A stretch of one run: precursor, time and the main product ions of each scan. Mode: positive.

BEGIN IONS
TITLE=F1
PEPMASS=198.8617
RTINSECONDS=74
80.948 43
82.945 100
83.061 2
END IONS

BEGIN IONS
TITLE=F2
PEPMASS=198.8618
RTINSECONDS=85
55.895 2
55.929 3
80.948 44
82.945 100
84.938 3
98.108 3
114.067 3
124.125 3
126.005 3
134.986 3
END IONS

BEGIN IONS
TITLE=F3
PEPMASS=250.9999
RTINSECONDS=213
81.115 2
84.114 2
92.110 2
98.984 73
116.941 2
116.995 3
128.884 2
163.115 2
174.992 100
201.250 3
203.972 2
204.057 15
211.965 2
END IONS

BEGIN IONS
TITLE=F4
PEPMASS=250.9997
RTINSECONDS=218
55.930 2
98.984 70
114.127 2
115.879 2
126.940 2
143.987 2
174.992 100
177.944 2
201.249 3
203.974 2
204.059 13
204.143 4
216.210 2
END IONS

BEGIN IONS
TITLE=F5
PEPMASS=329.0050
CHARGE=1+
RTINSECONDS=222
98.984 12
174.992 32
176.989 13
195.123 4
204.058 6
251.000 52
252.003 9
252.997 100
END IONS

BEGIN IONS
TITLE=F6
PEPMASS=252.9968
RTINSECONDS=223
75.918 4
76.103 4
95.013 4
98.984 100
127.069 4
163.139 5
169.947 4
174.992 57
175.876 4
175.995 5
176.989 53
183.867 4
184.110 4
189.871 4
202.213 5
204.058 28
204.143 6
224.001 5
END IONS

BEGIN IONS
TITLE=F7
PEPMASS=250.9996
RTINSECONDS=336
55.943 2
70.064 2
98.984 82
125.048 2
158.187 2
163.960 2
174.992 100
201.238 2
204.056 15
END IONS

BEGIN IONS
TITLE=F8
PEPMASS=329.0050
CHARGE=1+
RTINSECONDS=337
98.984 14
174.992 32
176.989 13
195.123 5
204.057 7
251.000 53
252.003 9
252.997 100
END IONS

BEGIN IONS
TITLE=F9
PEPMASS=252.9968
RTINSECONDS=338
55.937 5
62.969 4
85.987 4
96.976 5
98.984 100
103.905 4
108.897 4
118.939 4
145.042 4
174.992 67
176.989 64
188.879 5
192.055 4
201.249 6
203.973 6
204.058 29
231.904 4
247.741 4
END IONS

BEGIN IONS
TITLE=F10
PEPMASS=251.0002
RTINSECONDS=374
55.931 3
57.999 2
65.048 2
83.060 3
98.984 73
111.967 2
116.995 2
125.017 2
142.079 2
174.992 100
178.964 3
201.250 4
204.057 16
238.867 2
END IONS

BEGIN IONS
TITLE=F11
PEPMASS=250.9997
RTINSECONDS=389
55.002 3
55.927 3
55.931 2
63.027 3
87.867 2
92.971 3
96.922 2
98.984 78
126.134 2
146.951 2
174.992 100
176.835 3
193.004 2
203.974 3
204.057 17
220.936 2
222.189 3
243.846 3
END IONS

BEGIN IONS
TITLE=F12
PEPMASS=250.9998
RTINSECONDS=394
62.078 2
81.931 2
83.060 3
98.984 68
109.889 2
128.886 2
155.049 2
159.977 3
165.842 2
171.900 3
174.992 100
204.059 15
204.144 2
207.161 2
217.010 2
END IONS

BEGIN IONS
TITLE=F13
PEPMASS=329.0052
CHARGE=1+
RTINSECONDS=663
98.984 13
174.992 33
176.989 17
195.123 4
204.058 7
251.000 53
252.003 9
252.997 100
256.941 2
294.087 2
END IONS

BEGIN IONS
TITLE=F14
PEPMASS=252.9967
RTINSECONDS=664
55.936 7
59.087 6
72.904 6
79.928 6
81.022 5
88.953 6
98.984 100
174.992 73
176.989 81
188.990 7
201.249 8
204.055 44
204.139 9
209.965 7
END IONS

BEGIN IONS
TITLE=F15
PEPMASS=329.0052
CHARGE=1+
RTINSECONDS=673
98.984 15
174.992 36
175.995 2
176.989 14
195.122 5
204.061 8
251.000 51
252.003 9
252.997 100
292.199 4
294.068 2
END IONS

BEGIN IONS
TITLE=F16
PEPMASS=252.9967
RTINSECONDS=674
83.060 10
83.989 5
85.995 5
98.984 100
99.935 5
116.873 7
142.095 6
152.822 6
155.872 5
174.992 81
175.995 7
176.989 78
195.860 6
203.977 7
204.060 40
204.145 7
250.155 6
END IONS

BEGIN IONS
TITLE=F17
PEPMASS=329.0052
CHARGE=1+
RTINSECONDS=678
98.984 14
174.992 35
176.989 14
195.123 3
204.061 8
251.000 54
252.003 10
252.997 100
END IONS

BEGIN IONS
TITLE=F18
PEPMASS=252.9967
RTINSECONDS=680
55.936 7
67.033 6
92.968 6
93.924 7
98.984 100
114.956 6
120.001 6
162.032 6
163.092 8
174.992 92
176.989 70
201.249 10
204.060 44
204.144 7
222.021 6
END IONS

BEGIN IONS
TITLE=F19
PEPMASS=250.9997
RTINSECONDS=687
70.104 2
96.906 3
98.984 73
155.820 3
159.934 3
173.094 3
173.832 3
174.992 100
203.979 4
204.063 17
207.834 2
220.757 3
222.165 3
225.970 3
227.841 3
END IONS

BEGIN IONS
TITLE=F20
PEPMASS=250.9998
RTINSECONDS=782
55.080 3
57.917 3
82.098 3
85.117 3
98.984 76
125.995 3
135.015 3
174.992 100
175.954 3
201.249 4
203.965 4
204.049 19
204.134 5
214.206 3
248.970 3
END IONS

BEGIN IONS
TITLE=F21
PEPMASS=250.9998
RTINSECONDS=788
55.930 3
55.942 3
98.984 71
111.090 3
125.942 2
126.002 3
169.829 3
170.204 3
174.992 100
177.030 3
203.968 4
204.053 17
204.137 3
230.937 4
END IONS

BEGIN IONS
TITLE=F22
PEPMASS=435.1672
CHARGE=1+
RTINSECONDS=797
204.050 4
267.059 27
290.075 9
294.106 12
308.031 12
390.109 100
391.112 13
391.284 5
END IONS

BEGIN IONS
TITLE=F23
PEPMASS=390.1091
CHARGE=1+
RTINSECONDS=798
204.053 6
267.059 100
268.062 5
290.075 11
308.031 48
309.036 2
331.126 8
345.052 4
END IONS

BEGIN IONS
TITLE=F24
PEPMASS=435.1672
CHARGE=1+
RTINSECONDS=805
204.054 3
267.059 29
290.075 9
294.107 12
308.032 14
331.127 2
390.110 100
391.114 14
391.284 3
END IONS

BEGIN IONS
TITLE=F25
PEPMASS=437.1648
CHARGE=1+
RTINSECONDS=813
204.055 6
267.059 7
268.062 5
269.057 23
290.074 2
292.072 9
294.106 3
295.110 3
296.104 12
308.031 3
309.035 3
310.029 13
390.109 5
391.112 35
391.284 14
392.107 100
393.111 12
END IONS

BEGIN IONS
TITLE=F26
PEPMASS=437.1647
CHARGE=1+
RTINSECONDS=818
204.055 6
267.059 8
268.063 4
269.057 24
290.075 3
292.072 8
294.107 2
295.110 3
296.104 10
309.035 3
310.029 11
333.124 2
390.109 5
391.112 34
391.284 14
392.107 100
393.110 14
END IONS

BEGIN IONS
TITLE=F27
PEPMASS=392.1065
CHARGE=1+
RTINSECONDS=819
149.024 3
203.974 3
204.058 13
256.925 3
267.058 29
268.062 21
269.056 100
270.061 5
290.074 3
292.072 15
294.170 3
302.686 2
308.030 5
309.034 9
310.029 54
333.124 6
347.050 4
389.329 3
END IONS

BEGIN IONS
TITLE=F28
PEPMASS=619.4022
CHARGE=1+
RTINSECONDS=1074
201.258 4
203.977 3
204.061 15
294.184 4
329.923 4
387.236 6
389.327 4
391.284 24
445.277 7
449.060 6
472.953 4
487.323 4
503.317 8
519.276 7
545.364 4
561.359 12
563.378 5
619.402 100
END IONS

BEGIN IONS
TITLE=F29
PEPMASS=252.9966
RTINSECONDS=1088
98.984 100
174.992 71
175.995 5
176.989 65
201.257 2
204.060 8
END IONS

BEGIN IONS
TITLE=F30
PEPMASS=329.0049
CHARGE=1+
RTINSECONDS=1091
98.984 15
174.992 33
176.989 16
204.063 2
251.000 54
252.003 10
252.997 100
END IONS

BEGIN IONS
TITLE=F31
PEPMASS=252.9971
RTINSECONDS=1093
98.984 100
116.995 2
174.992 66
175.995 5
176.989 66
201.256 3
204.065 10
204.150 2
END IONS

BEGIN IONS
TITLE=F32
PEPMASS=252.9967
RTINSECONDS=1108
55.942 4
82.955 4
98.984 100
116.876 4
117.935 4
133.157 4
138.900 4
144.903 4
145.090 4
169.031 4
169.872 4
174.992 71
175.996 7
176.989 60
189.825 4
200.001 4
201.257 5
204.058 24
END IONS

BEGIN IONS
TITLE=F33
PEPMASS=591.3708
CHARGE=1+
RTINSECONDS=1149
204.057 5
391.284 5
429.282 4
487.325 19
488.328 5
545.366 100
546.369 29
END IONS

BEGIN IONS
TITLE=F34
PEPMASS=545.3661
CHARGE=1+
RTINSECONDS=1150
201.255 3
203.975 3
204.059 14
213.109 3
219.995 2
256.860 2
256.925 3
294.066 3
313.199 4
329.193 4
389.315 3
391.284 19
445.276 8
487.324 100
488.327 22
503.319 80
504.322 18
538.126 3
END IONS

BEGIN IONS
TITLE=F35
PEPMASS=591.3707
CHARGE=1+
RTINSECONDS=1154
204.058 5
391.284 6
429.282 4
487.324 17
488.328 4
545.365 100
546.369 28
END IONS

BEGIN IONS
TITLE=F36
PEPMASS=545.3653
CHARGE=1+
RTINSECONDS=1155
186.911 2
198.973 3
201.258 3
204.060 13
213.109 3
256.901 2
294.294 3
329.195 3
387.237 2
389.318 3
391.284 16
445.278 7
449.029 4
472.963 2
487.325 100
488.328 23
503.319 75
504.323 21
END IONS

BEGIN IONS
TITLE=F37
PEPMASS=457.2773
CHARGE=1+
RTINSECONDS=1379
140.875 5
203.982 8
204.066 30
204.150 6
256.945 6
298.892 5
302.687 6
313.162 100
314.165 14
316.156 5
321.058 5
335.143 5
359.736 6
369.225 44
370.228 6
370.832 5
391.284 39
449.041 10
END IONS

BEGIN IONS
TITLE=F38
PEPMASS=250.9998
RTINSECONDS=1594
67.904 4
77.896 5
92.015 5
98.087 5
98.984 71
174.992 100
199.225 5
203.977 7
204.062 30
223.816 5
END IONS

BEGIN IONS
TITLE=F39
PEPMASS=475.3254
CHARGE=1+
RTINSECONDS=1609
203.981 6
204.065 32
204.149 6
256.880 6
256.904 8
302.696 7
304.121 6
329.907 7
333.132 6
355.668 6
362.242 16
373.700 6
389.267 11
391.284 29
449.043 12
457.314 51
458.318 13
475.325 100
END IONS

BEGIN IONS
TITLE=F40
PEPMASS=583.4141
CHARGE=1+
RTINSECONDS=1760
204.059 22
204.143 6
221.154 7
256.967 5
294.068 6
302.685 5
329.921 5
375.268 8
391.284 15
400.125 4
403.299 8
449.055 9
472.940 5
491.351 29
547.393 10
548.207 5
565.402 100
566.406 11
END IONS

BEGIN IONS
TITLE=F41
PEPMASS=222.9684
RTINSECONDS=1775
51.989 4
61.917 4
86.016 4
98.984 11
108.857 4
125.000 10
160.976 100
164.137 3
166.902 5
184.923 4
201.259 5
203.973 6
204.059 28
215.153 4
END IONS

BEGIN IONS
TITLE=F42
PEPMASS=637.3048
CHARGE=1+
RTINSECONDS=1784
204.056 5
391.284 4
525.178 10
581.241 100
582.244 13
END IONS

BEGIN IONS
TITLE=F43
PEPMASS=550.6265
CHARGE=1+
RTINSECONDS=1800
163.167 3
201.258 4
204.050 3
204.063 12
204.148 3
235.910 3
256.938 3
256.966 3
293.989 3
294.170 3
298.346 60
299.349 13
389.275 3
449.062 4
474.324 2
475.836 2
538.104 3
550.627 100
END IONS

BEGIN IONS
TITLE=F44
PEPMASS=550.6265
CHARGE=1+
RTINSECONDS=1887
157.025 1
204.062 2
204.071 6
256.899 1
256.990 1
257.032 1
294.004 1
294.312 1
298.346 57
299.349 12
331.383 1
418.968 1
443.677 1
449.095 2
550.626 100
END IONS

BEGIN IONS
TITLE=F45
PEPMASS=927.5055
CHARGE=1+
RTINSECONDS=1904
294.029 2
294.071 2
391.283 3
449.073 4
489.244 7
517.157 2
646.663 3
651.297 100
652.300 25
679.328 47
680.331 12
765.452 11
766.456 5
797.583 3
END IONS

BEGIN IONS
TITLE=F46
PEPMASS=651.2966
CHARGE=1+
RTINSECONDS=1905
203.982 7
204.066 30
204.150 7
256.885 7
256.961 10
261.266 6
294.068 7
316.071 6
322.764 6
347.095 7
373.698 10
389.283 8
405.135 11
420.134 6
449.073 13
489.244 100
490.248 21
646.671 10
END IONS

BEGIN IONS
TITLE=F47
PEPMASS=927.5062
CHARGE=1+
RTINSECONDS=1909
256.806 3
256.994 3
294.063 4
363.983 3
389.285 6
391.284 4
449.081 6
489.244 5
517.278 4
570.599 3
646.678 5
651.297 100
652.299 23
679.327 52
680.331 13
765.450 10
797.590 4
805.046 5
END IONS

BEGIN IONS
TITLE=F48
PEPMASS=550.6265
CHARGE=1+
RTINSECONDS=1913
204.062 2
204.072 4
204.158 1
296.332 1
298.346 46
299.350 12
321.340 1
389.288 1
391.285 1
449.065 2
550.627 100
END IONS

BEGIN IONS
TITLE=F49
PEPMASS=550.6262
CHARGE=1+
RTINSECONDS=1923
204.072 5
256.917 1
296.330 2
298.346 54
299.349 12
389.296 1
391.285 2
449.071 2
550.626 100
END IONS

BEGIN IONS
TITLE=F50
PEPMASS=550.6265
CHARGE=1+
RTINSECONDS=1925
203.986 1
204.071 5
256.945 2
294.063 1
296.330 2
298.346 56
299.349 11
329.932 1
389.324 1
449.075 2
538.093 1
550.626 100
END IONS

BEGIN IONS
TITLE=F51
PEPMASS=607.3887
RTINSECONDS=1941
177.982 3
204.069 19
283.255 3
294.189 4
302.814 3
329.940 3
362.002 3
373.335 3
373.704 3
410.326 3
449.087 6
472.963 4
495.265 28
551.327 100
562.065 3
596.507 3
597.129 3
598.310 3
END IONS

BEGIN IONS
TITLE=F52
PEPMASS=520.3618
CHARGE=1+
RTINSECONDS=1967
130.945 5
204.070 34
204.155 8
207.228 5
236.149 100
237.153 9
243.817 5
256.829 6
290.159 9
294.067 8
329.928 7
420.711 5
449.070 10
452.188 6
464.699 6
478.915 5
502.352 90
503.356 17
END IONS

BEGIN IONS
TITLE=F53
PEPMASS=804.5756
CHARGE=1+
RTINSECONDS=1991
252.714 3
256.928 4
256.985 3
272.297 3
294.060 4
326.847 4
329.927 4
361.164 3
405.976 3
449.067 5
472.928 4
474.192 3
502.353 76
503.357 24
520.363 100
521.367 24
522.365 4
646.644 3
END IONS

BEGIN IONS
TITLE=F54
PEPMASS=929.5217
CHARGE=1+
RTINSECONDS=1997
329.934 3
335.373 3
371.826 3
373.673 3
389.298 3
449.077 5
489.245 7
490.250 3
519.294 3
651.299 100
652.303 29
681.345 58
682.348 20
692.083 3
767.469 10
768.470 4
797.589 6
805.081 5
END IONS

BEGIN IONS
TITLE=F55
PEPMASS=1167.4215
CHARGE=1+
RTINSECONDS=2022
869.116 9
870.117 7
871.117 27
872.117 11
887.127 52
887.571 4
888.130 26
889.126 100
890.129 30
974.573 9
1091.471 7
1105.384 11
1106.389 6
1107.388 6
1147.418 9
1148.410 5
1149.411 20
1150.411 8
END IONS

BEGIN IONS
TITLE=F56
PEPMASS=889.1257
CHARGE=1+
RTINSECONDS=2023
256.832 3
293.970 3
389.325 5
449.066 6
509.316 3
609.267 3
646.662 4
652.417 3
714.540 3
805.077 5
828.095 8
829.087 7
838.094 3
839.089 12
840.090 3
870.121 19
871.116 100
872.118 37
END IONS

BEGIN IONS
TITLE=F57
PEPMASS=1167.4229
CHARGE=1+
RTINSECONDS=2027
869.117 8
870.122 6
871.115 22
872.118 9
887.127 53
888.129 28
889.126 100
890.129 29
974.591 9
1105.384 10
1106.390 7
1107.393 7
1108.394 4
1127.296 4
1147.415 9
1148.412 6
1149.412 17
1150.419 7
END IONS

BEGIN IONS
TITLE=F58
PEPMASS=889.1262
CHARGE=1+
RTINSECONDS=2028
294.119 4
294.310 3
374.956 3
449.049 6
498.951 3
609.264 4
716.384 4
805.068 5
828.097 7
829.092 5
839.088 13
840.094 5
842.525 5
857.099 6
870.121 22
871.116 100
872.117 34
878.572 3
END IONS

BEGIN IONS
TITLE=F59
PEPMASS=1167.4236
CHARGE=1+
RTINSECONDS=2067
869.122 8
870.119 4
871.118 26
872.116 10
887.129 56
888.129 28
889.127 100
890.130 32
974.568 10
1087.111 5
1105.388 10
1106.390 6
1107.387 6
1128.223 5
1147.416 10
1148.423 4
1149.412 19
1150.419 7
END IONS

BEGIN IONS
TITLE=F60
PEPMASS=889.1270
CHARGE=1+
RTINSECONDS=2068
255.931 2
294.156 3
389.470 2
418.942 2
449.048 5
513.165 2
538.074 2
551.023 3
646.625 3
773.259 3
805.092 3
828.096 5
829.090 7
839.090 9
858.120 4
870.124 25
871.117 100
872.120 30
END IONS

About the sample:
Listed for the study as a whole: microalgae, Cladophora, Ascophyllum nodosum, Saccorhiza polyschides
MS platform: LTQ Orbitrap
Material: microalgal culture extract
Strain: CCAP 66-22A
Extract: ethyl acetate
Data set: Exploring the Chemical Space of Seaweeds and Microalgae Using Comparative Metabolomics
Tags: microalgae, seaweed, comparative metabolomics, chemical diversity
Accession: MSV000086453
